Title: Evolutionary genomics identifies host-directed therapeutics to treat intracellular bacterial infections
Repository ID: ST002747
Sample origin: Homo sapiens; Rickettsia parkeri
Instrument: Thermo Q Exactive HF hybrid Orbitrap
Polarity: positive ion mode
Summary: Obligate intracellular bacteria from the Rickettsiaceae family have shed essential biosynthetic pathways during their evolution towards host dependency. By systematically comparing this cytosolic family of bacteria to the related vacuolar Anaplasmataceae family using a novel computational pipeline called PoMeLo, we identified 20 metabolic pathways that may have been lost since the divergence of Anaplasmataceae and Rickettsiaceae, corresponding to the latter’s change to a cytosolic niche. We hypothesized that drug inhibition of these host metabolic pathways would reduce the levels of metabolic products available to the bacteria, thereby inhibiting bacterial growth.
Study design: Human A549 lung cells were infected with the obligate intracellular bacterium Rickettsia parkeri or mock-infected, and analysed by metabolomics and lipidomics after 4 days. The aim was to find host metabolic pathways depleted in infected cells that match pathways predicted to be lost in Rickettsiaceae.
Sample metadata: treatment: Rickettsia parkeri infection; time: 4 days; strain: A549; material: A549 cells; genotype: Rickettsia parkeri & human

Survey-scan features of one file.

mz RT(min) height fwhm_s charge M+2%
530.2192 8.58 4.7e5 3 - -
327.1663 8.58 3.4e5 8 - -
264.0899 8.58 2.4e5 2 - -
198.1237 8.59 1.1e6 5 - -
663.2348 8.59 7.7e5 2 - -
431.1923 8.60 6.7e5 2 - -
291.1180 8.60 4.6e5 3 - -
210.5794 8.60 4.4e5 4 - -
70.0229 8.60 2.9e5 3 - -
77.0388 8.60 2.7e5 5 - -
419.3154 8.60 2.6e5 3 - -
296.0658 8.60 1.6e6 3 - -
218.1500 8.60 2.6e5 2 - -
125.0001 8.61 1.5e6 4 - -
247.0581 8.61 1.0e6 2 - -
64.7772 8.61 1.0e6 3 - -
64.7783 8.61 7.2e5 3 - -
460.2052 8.61 6.3e5 2 - -
316.1626 8.61 5.0e5 2 - -
389.1792 8.61 3.4e5 2 - -
70.0219 8.61 3.4e5 3 - -
284.1063 8.62 7.1e5 3 - -
190.1185 8.62 5.5e5 3 - -
257.8065 8.62 3.9e5 2 - -
192.1382 8.62 3.6e5 12 - -
71.0733 8.62 2.9e5 4 - -
259.1073 8.62 2.6e6 5 - -
601.1613 8.62 2.4e6 4 1 -
405.2088 8.62 8.3e5 4 - -
259.2792 8.62 7.7e5 4 - -
256.9484 8.62 6.8e5 3 - -
346.0090 8.62 6.4e5 4 - -
215.0877 8.62 3.6e5 5 - -
387.2712 8.62 3.4e5 3 - -
202.1226 8.62 2.4e5 5 - -
416.2249 8.62 2.3e5 3 - -
660.1726 8.64 1.3e6 3 - -
468.1457 8.64 1.0e6 3 - -
278.1606 8.64 6.6e5 3 - -
80.5177 8.64 5.5e5 3 - -
